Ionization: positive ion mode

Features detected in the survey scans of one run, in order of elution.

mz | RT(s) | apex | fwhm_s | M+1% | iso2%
1126.616 | 3250 | 1.0e4 | 55 | - | -
377.047 | 3251 | 1.2e4 | 40 | - | -
378.018 | 3251 | 1.2e4 | 17 | - | -
1372.379 | 3251 | 1.0e4 | 39 | - | -
1317.291 | 3253 | 1.1e4 | 19 | - | -
495.098 | 3253 | 6.5e3 | 21 | - | -
562.328 | 3254 | 1.8e4 | 217 | - | -
189.015 | 3254 | 1.7e4 | 27 | - | -
1139.577 | 3254 | 1.1e4 | 35 | - | -
188.019 | 3256 | 2.8e4 | 32 | - | -
257.147 | 3256 | 2.8e4 | 35 | - | -
810.939 | 3256 | 9.8e3 | 103 | - | -
235.163 | 3258 | 1.2e4 | 16 | - | -
1146.327 | 3258 | 1.1e4 | 31 | - | -
1067.645 | 3258 | 1.0e4 | 24 | - | -
1107.676 | 3258 | 6.1e3 | 10 | - | -
117.590 | 3259 | 1.1e4 | 39 | - | -
363.188 | 3259 | 6.7e3 | 21 | - | -
1119.639 | 3259 | 6.6e3 | 11 | - | -
117.589 | 3261 | 1.5e4 | 13 | - | -
223.531 | 3261 | 1.2e4 | 77 | - | -
1139.618 | 3262 | 1.3e4 | 11 | - | -
821.908 | 3262 | 1.1e4 | 29 | - | -
1065.567 | 3262 | 6.4e3 | 14 | - | -
308.000 | 3264 | 3.3e4 | 9 | - | -
470.357 | 3264 | 1.4e4 | 33 | - | -
792.442 | 3264 | 1.0e4 | 38 | - | -
408.368 | 3264 | 7.7e3 | 14 | - | -
540.447 | 3266 | 1.5e4 | 34 | - | -
644.592 | 3266 | 1.2e4 | 11 | - | -
1000.287 | 3266 | 9.4e3 | 36 | - | -
1124.795 | 3266 | 9.0e3 | 33 | - | -
363.181 | 3267 | 1.9e4 | 41 | - | -
1148.327 | 3267 | 1.2e4 | 56 | - | -
1061.684 | 3267 | 9.3e3 | 18 | - | -
304.646 | 3267 | 7.2e3 | 29 | - | -
1066.579 | 3267 | 3.9e3 | 10 | - | -
308.000 | 3269 | 3.6e4 | 8 | - | -
1218.777 | 3269 | 2.1e4 | 33 | - | -
1100.715 | 3269 | 1.2e4 | 43 | - | -
363.189 | 3269 | 9.0e3 | 31 | - | -
1121.735 | 3269 | 8.4e3 | 13 | - | -
1310.380 | 3270 | 1.1e4 | 26 | - | -
562.354 | 3270 | 9.4e3 | 11 | - | -
363.164 | 3270 | 5.0e3 | 16 | - | -
999.289 | 3272 | 1.3e4 | 65 | - | -
1101.634 | 3272 | 6.8e3 | 10 | - | -
610.296 | 3274 | 1.2e4 | 15 | - | -
926.269 | 3274 | 1.2e4 | 35 | - | -
728.333 | 3274 | 7.6e3 | 18 | - | -
282.273 | 3274 | 7.4e3 | 20 | - | -
266.232 | 3275 | 1.9e4 | 31 | - | -
1124.539 | 3275 | 1.5e4 | 36 | - | -
1222.345 | 3275 | 1.1e4 | 36 | - | -
271.188 | 3275 | 1.1e4 | 13 | - | -
1297.364 | 3277 | 1.8e4 | 25 | 58 | -
235.164 | 3277 | 1.2e4 | 23 | - | -
926.562 | 3277 | 7.0e3 | 10 | - | -
1122.645 | 3277 | 6.5e3 | 17 | - | -
628.499 | 3279 | 1.5e4 | 21 | - | -
1142.660 | 3279 | 1.3e4 | 26 | - | -
811.902 | 3279 | 9.6e3 | 26 | - | -
363.673 | 3279 | 7.6e3 | 26 | - | -
307.994 | 3279 | 7.5e3 | 7 | - | -
931.540 | 3280 | 2.1e4 | 15 | - | -
189.018 | 3280 | 2.1e4 | 46 | - | -
1132.738 | 3280 | 1.1e4 | 58 | - | -
562.320 | 3282 | 1.7e4 | 50 | - | -
376.022 | 3282 | 1.7e4 | 10 | - | -
629.193 | 3282 | 1.6e4 | 26 | - | -
818.915 | 3282 | 1.4e4 | 36 | - | -
359.755 | 3282 | 1.2e4 | 13 | - | -
378.048 | 3282 | 9.9e3 | 42 | - | -
1318.288 | 3282 | 6.9e3 | 15 | - | -
236.182 | 3284 | 3.0e4 | 17 | - | -
644.592 | 3284 | 1.3e4 | 22 | - | -
271.188 | 3284 | 7.3e3 | 10 | - | -
940.480 | 3284 | 7.2e3 | 18 | - | -
1123.431 | 3284 | 6.5e3 | 13 | - | -
810.454 | 3284 | 5.7e3 | 18 | - | -
561.798 | 3284 | 5.5e3 | 13 | - | -
777.233 | 3285 | 9.7e3 | 38 | - | -
562.845 | 3285 | 9.3e3 | 41 | - | -
1065.564 | 3285 | 6.5e3 | 15 | - | -
188.019 | 3287 | 2.5e4 | 35 | - | -
1107.677 | 3287 | 8.6e3 | 25 | - | -
608.268 | 3287 | 7.4e3 | 18 | - | -
374.904 | 3287 | 5.1e3 | 7 | - | -
382.029 | 3289 | 2.7e4 | 18 | - | -
584.473 | 3289 | 1.7e4 | 12 | - | -
562.830 | 3289 | 8.1e3 | 33 | - | -
810.341 | 3289 | 5.6e3 | 20 | - | -
181.095 | 3290 | 1.1e4 | 23 | - | -
1361.264 | 3290 | 1.0e4 | 12 | - | -
866.461 | 3290 | 9.4e3 | 18 | - | -
728.332 | 3290 | 8.7e3 | 12 | - | -
1315.292 | 3290 | 7.6e3 | 17 | - | -
1220.345 | 3292 | 1.5e4 | 28 | - | -
1037.425 | 3292 | 7.6e3 | 8 | - | -
1309.382 | 3294 | 1.3e4 | 47 | - | -
1016.497 | 3294 | 1.2e4 | 30 | - | -
1160.735 | 3294 | 1.0e4 | 28 | - | -
1061.685 | 3294 | 8.1e3 | 8 | - | -
1316.295 | 3295 | 1.2e4 | 23 | - | -
1253.533 | 3295 | 1.1e4 | 10 | - | -
1299.365 | 3295 | 8.3e3 | 10 | - | -
235.166 | 3299 | 3.5e4 | 5 | - | -
539.616 | 3302 | 1.8e4 | 15 | - | -
1101.619 | 3304 | 3.5e4 | 20 | 64 | -
819.417 | 3304 | 2.7e4 | 8 | - | -
540.957 | 3304 | 2.7e4 | 16 | - | -
189.015 | 3304 | 2.4e4 | 8 | - | -
188.021 | 3304 | 2.3e4 | 13 | - | -
1495.797 | 3304 | 2.3e4 | 97 | - | -
570.325 | 3304 | 2.2e4 | 8 | - | -
405.208 | 3304 | 2.1e4 | 13 | - | -
117.589 | 3304 | 1.8e4 | 49 | - | -
818.397 | 3304 | 1.5e4 | 19 | - | -
203.096 | 3304 | 1.3e4 | 10 | - | -
359.751 | 3304 | 1.3e4 | 8 | - | -
304.636 | 3305 | 3.3e4 | 13 | - | -
304.644 | 3305 | 3.2e4 | 13 | - | -
405.460 | 3305 | 2.8e4 | 8 | - | -
540.630 | 3305 | 2.3e4 | 8 | - | -
376.051 | 3305 | 1.9e4 | 10 | - | -
657.267 | 3305 | 1.9e4 | 16 | - | -
117.590 | 3305 | 1.7e4 | 16 | - | -
541.264 | 3305 | 1.3e4 | 10 | - | -
540.912 | 3305 | 1.0e4 | 15 | - | -
641.288 | 3305 | 7.8e3 | 25 | - | -
235.185 | 3307 | 2.1e4 | 16 | - | -
1080.221 | 3307 | 2.0e4 | 14 | 175 | -
609.229 | 3307 | 1.4e4 | 16 | - | -
1122.554 | 3307 | 5.2e3 | 12 | 144 | -
223.537 | 3308 | 1.3e4 | 20 | - | -
307.988 | 3310 | 9.0e3 | 17 | - | -
812.402 | 3310 | 7.6e3 | 14 | - | -
1081.553 | 3312 | 8.0e3 | 15 | - | -
309.986 | 3313 | 9.0e3 | 11 | - | -
117.590 | 3313 | 8.5e3 | 30 | - | -
155.000 | 3313 | 5.4e3 | 20 | - | -
153.998 | 3315 | 1.2e4 | 14 | - | -
1080.522 | 3315 | 8.5e3 | 14 | - | -
223.534 | 3315 | 7.9e3 | 14 | - | -
550.836 | 3315 | 5.9e3 | 8 | - | -
265.953 | 3318 | 2.5e4 | 9 | - | -
267.950 | 3319 | 2.3e4 | 11 | - | -
311.005 | 3319 | 4.4e3 | 20 | - | -
561.818 | 3321 | 5.3e3 | 20 | - | -
1102.768 | 3324 | 5.8e3 | 12 | - | -
1279.555 | 3327 | 5.7e3 | 14 | - | -
1217.462 | 3328 | 4.4e3 | 20 | - | -
810.840 | 3330 | 1.7e4 | 12 | - | -
810.802 | 3333 | 7.3e3 | 4 | - | -
611.278 | 3334 | 1.9e4 | 13 | - | -
154.999 | 3334 | 1.2e4 | 16 | - | -
305.138 | 3334 | 7.6e3 | 13 | - | -
405.209 | 3336 | 3.5e4 | 6 | 37 | -
570.326 | 3336 | 2.7e4 | 12 | - | -
304.629 | 3336 | 1.2e4 | 15 | - | -
821.910 | 3336 | 1.1e4 | 24 | - | -
540.593 | 3336 | 1.1e4 | 15 | - | -
117.590 | 3336 | 9.9e3 | 15 | - | -
405.200 | 3337 | 2.9e4 | 12 | 61 | -
269.948 | 3337 | 2.9e4 | 12 | - | -
657.266 | 3337 | 2.5e4 | 10 | - | -
818.397 | 3337 | 2.4e4 | 12 | 101 | -
153.998 | 3337 | 2.1e4 | 13 | - | -
1495.784 | 3337 | 2.1e4 | 12 | - | -
405.451 | 3337 | 2.0e4 | 12 | - | -
1080.220 | 3337 | 1.9e4 | 15 | 168 | -
405.439 | 3337 | 1.9e4 | 10 | - | -
533.265 | 3337 | 1.6e4 | 7 | - | -
405.218 | 3337 | 1.6e4 | 10 | - | -
236.179 | 3337 | 1.5e4 | 9 | - | -
641.288 | 3337 | 1.1e4 | 6 | - | -
304.646 | 3339 | 3.5e4 | 10 | 23 | -
405.460 | 3339 | 2.8e4 | 12 | - | -
1123.719 | 3339 | 2.8e4 | 16 | - | -
579.271 | 3339 | 2.2e4 | 13 | - | -
236.182 | 3339 | 1.7e4 | 18 | - | -
154.997 | 3339 | 1.6e4 | 12 | - | -
550.852 | 3339 | 1.4e4 | 12 | - | -
154.998 | 3339 | 1.4e4 | 12 | - | -
829.392 | 3339 | 1.4e4 | 19 | - | -
405.188 | 3339 | 1.2e4 | 13 | - | -
1124.758 | 3339 | 1.1e4 | 12 | - | -
405.455 | 3339 | 9.9e3 | 15 | - | -
550.828 | 3339 | 7.2e3 | 12 | 101 | -
534.937 | 3340 | 3.5e4 | 9 | - | -
377.042 | 3340 | 3.4e4 | 9 | - | -
405.461 | 3340 | 3.1e4 | 12 | - | -
154.999 | 3340 | 2.3e4 | 13 | - | -
309.986 | 3340 | 2.3e4 | 15 | - | -
378.041 | 3340 | 2.0e4 | 16 | - | -
626.345 | 3340 | 1.9e4 | 12 | - | -
203.096 | 3340 | 1.8e4 | 13 | - | -
153.999 | 3340 | 1.7e4 | 10 | - | -
117.590 | 3340 | 1.3e4 | 15 | - | -
154.002 | 3340 | 1.3e4 | 9 | - | -
154.002 | 3340 | 1.2e4 | 12 | - | -
155.000 | 3340 | 1.0e4 | 10 | - | -
550.836 | 3340 | 8.6e3 | 18 | - | -
821.408 | 3341 | 1.8e4 | 15 | - | -
1123.049 | 3341 | 1.4e4 | 12 | - | -
1124.601 | 3341 | 1.3e4 | 27 | - | -
561.818 | 3346 | 3.7e3 | 9 | - | -
304.642 | 3351 | 3.0e4 | 9 | - | -
380.032 | 3351 | 1.7e4 | 31 | - | -
810.841 | 3351 | 1.6e4 | 6 | - | -
377.041 | 3351 | 1.1e4 | 18 | 30 | -
154.001 | 3351 | 1.1e4 | 9 | - | -
307.989 | 3351 | 9.7e3 | 14 | - | -
378.029 | 3351 | 5.9e3 | 20 | - | -
1125.727 | 3351 | 3.9e3 | 14 | - | -
551.853 | 3354 | 3.9e3 | 19 | - | -
117.590 | 3355 | 3.9e3 | 26 | - | -
1361.667 | 3355 | 3.0e3 | 12 | - | -
610.274 | 3357 | 1.8e4 | 11 | 29 | -
1126.043 | 3357 | 6.1e3 | 17 | - | -
1081.222 | 3358 | 4.9e3 | 9 | - | -
611.300 | 3358 | 3.3e3 | 36 | - | -
626.344 | 3358 | 2.4e3 | 12 | - | -
1362.766 | 3360 | 6.0e3 | 36 | - | -
810.831 | 3360 | 3.4e3 | 12 | - | -
561.860 | 3360 | 2.5e3 | 12 | - | -
540.957 | 3361 | 2.6e3 | 12 | - | -
310.008 | 3361 | 2.3e3 | 8 | - | -
405.216 | 3361 | 2.3e3 | 11 | - | -
223.536 | 3363 | 4.5e3 | 14 | - | -
1220.564 | 3364 | 4.4e3 | 11 | - | -
265.954 | 3366 | 2.7e4 | 31 | - | -
154.001 | 3366 | 7.5e3 | 17 | - | -
829.391 | 3366 | 3.6e3 | 25 | - | -
1101.557 | 3366 | 3.3e3 | 20 | - | -
203.096 | 3368 | 5.6e3 | 14 | - | -
821.391 | 3368 | 5.0e3 | 14 | - | -
236.184 | 3369 | 3.1e4 | 27 | - | -
312.998 | 3369 | 1.4e4 | 39 | - | -
377.041 | 3369 | 9.4e3 | 12 | - | -
307.989 | 3369 | 9.3e3 | 19 | - | -
657.266 | 3369 | 6.0e3 | 33 | - | -
608.266 | 3369 | 3.6e3 | 30 | - | -
154.002 | 3369 | 3.1e3 | 19 | - | -
1279.560 | 3371 | 4.8e3 | 17 | - | -
812.378 | 3371 | 2.7e3 | 30 | - | -
265.957 | 3371 | 2.3e3 | 19 | - | -
380.024 | 3371 | 2.2e3 | 17 | - | -
540.928 | 3371 | 1.7e3 | 8 | - | -
550.828 | 3372 | 3.5e3 | 26 | - | -
609.324 | 3372 | 2.6e3 | 30 | - | -
1080.220 | 3374 | 6.3e3 | 19 | - | -
269.948 | 3374 | 5.9e3 | 11 | - | -
313.992 | 3374 | 5.6e3 | 19 | - | -
1253.534 | 3374 | 3.9e3 | 16 | - | -
267.946 | 3374 | 2.6e3 | 14 | - | -
267.951 | 3375 | 2.6e4 | 22 | - | -
1218.480 | 3375 | 2.6e3 | 33 | - | -
405.702 | 3375 | 2.4e3 | 12 | - | -
819.917 | 3377 | 4.2e3 | 14 | - | -
642.274 | 3377 | 3.7e3 | 39 | - | -
1217.453 | 3378 | 3.9e3 | 31 | - | -
306.980 | 3378 | 3.8e3 | 22 | - | -
1081.223 | 3378 | 3.5e3 | 9 | - | -
561.861 | 3378 | 2.9e3 | 19 | - | -
844.459 | 3378 | 2.8e3 | 9 | - | -
810.477 | 3378 | 2.4e3 | 6 | - | -
1102.637 | 3380 | 7.4e3 | 20 | - | -
1126.046 | 3380 | 3.8e3 | 27 | - | -
562.328 | 3380 | 3.1e3 | 8 | - | -
609.218 | 3380 | 3.0e3 | 8 | - | -
313.002 | 3380 | 2.1e3 | 11 | - | -
380.032 | 3382 | 1.4e4 | 24 | - | -
1220.565 | 3382 | 3.7e3 | 16 | - | -
810.340 | 3383 | 1.4e4 | 27 | 38 | -
154.999 | 3383 | 4.3e3 | 28 | - | -
1124.537 | 3383 | 3.3e3 | 19 | - | -
1114.977 | 3383 | 2.6e3 | 11 | - | -
154.000 | 3385 | 8.2e3 | 18 | - | -
822.411 | 3385 | 4.8e3 | 11 | - | -
309.986 | 3385 | 4.7e3 | 16 | - | -
609.229 | 3385 | 4.1e3 | 16 | - | -
405.219 | 3385 | 3.0e3 | 13 | - | -
309.004 | 3386 | 3.2e4 | 5 | - | -
223.531 | 3386 | 4.8e3 | 8 | - | -
821.894 | 3386 | 3.3e3 | 16 | - | -
269.941 | 3386 | 1.7e3 | 16 | - | -
236.180 | 3388 | 6.1e3 | 29 | - | -
812.406 | 3388 | 3.8e3 | 13 | - | -
265.954 | 3391 | 2.5e4 | 10 | - | -
810.336 | 3391 | 1.1e4 | 8 | - | -
269.948 | 3391 | 5.2e3 | 16 | - | -
203.096 | 3391 | 3.7e3 | 19 | - | -
267.945 | 3391 | 2.3e3 | 7 | - | -
310.998 | 3393 | 9.9e3 | 16 | - | -
378.030 | 3393 | 6.0e3 | 29 | - | -
829.389 | 3394 | 5.0e3 | 22 | - | -
834.391 | 3398 | 4.0e3 | 15 | - | -
1103.618 | 3398 | 2.5e3 | 11 | - | -
625.252 | 3398 | 2.3e3 | 19 | - | -
1103.638 | 3399 | 2.2e3 | 10 | - | -
309.004 | 3401 | 3.5e4 | 6 | - | -
236.184 | 3402 | 2.9e4 | 24 | - | -
267.951 | 3402 | 2.2e4 | 35 | - | -
405.209 | 3402 | 5.8e3 | 6 | - | -
835.409 | 3404 | 2.8e3 | 14 | - | -
551.329 | 3406 | 2.2e3 | 11 | - | -
236.184 | 3407 | 2.7e4 | 9 | - | -
